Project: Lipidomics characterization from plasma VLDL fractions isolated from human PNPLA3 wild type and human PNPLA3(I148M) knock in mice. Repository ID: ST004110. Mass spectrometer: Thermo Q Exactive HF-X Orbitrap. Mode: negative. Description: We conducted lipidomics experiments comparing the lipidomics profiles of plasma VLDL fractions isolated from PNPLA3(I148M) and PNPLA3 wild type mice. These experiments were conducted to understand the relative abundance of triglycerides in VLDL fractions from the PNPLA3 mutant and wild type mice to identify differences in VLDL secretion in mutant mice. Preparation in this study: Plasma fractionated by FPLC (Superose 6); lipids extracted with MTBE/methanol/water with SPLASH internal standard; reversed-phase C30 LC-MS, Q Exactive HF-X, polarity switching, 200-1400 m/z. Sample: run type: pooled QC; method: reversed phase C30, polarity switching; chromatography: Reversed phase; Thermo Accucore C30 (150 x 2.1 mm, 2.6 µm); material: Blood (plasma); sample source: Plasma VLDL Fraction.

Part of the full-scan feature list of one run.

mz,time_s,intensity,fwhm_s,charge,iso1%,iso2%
1140.2355,736,2.0e5,6,1,75,53
590.8326,736,1.8e5,15,-,-,-
249.2137,736,1.4e5,21,-,-,-
330.1119,736,1.3e5,11,-,-,-
918.6143,736,1.1e5,8,-,-,-
262.9896,736,1.0e5,24,-,-,-
772.9587,736,1.0e5,12,-,-,-
515.9252,736,9.5e4,4,-,-,-
1042.2447,736,9.2e4,7,1,90,108
1138.2497,736,9.1e4,6,-,-,-
540.8332,737,1.9e5,14,-,-,-
211.0461,737,1.8e5,7,-,-,-
387.0978,737,2.8e5,5,-,-,-
209.0667,737,1.8e5,6,-,-,-
422.9368,737,1.3e5,15,-,-,-
1019.2233,737,1.3e5,5,-,-,-
576.8162,737,1.3e5,7,-,-,-
298.0468,737,1.1e5,6,-,-,-
541.8621,737,1.0e5,15,-,-,-
397.8950,737,9.7e4,9,-,-,-
498.9707,737,9.6e4,12,-,-,-
285.0656,738,2.0e5,6,-,-,-
722.6175,738,1.7e5,9,-,-,-
256.3140,738,1.1e5,7,-,-,-
448.9968,738,9.0e4,15,-,-,-
241.0563,738,3.8e5,6,-,-,-
225.0248,738,3.3e5,7,-,-,-
454.9009,738,1.4e5,14,-,-,-
358.0858,738,1.3e5,15,-,-,-
501.9101,738,9.9e4,13,-,-,-
510.8910,738,9.2e4,13,-,-,-
586.8382,738,3.5e5,15,-,-,-
458.8947,738,3.4e5,15,-,-,-
781.6334,738,2.3e5,9,-,-,-
542.8557,738,2.3e5,16,-,-,-
480.9607,738,2.2e5,15,-,-,-
534.8673,738,2.1e5,16,-,-,-
359.0846,738,2.0e5,6,-,-,-
1099.2381,738,1.9e5,7,-,-,-
238.0080,738,1.3e5,8,-,-,-
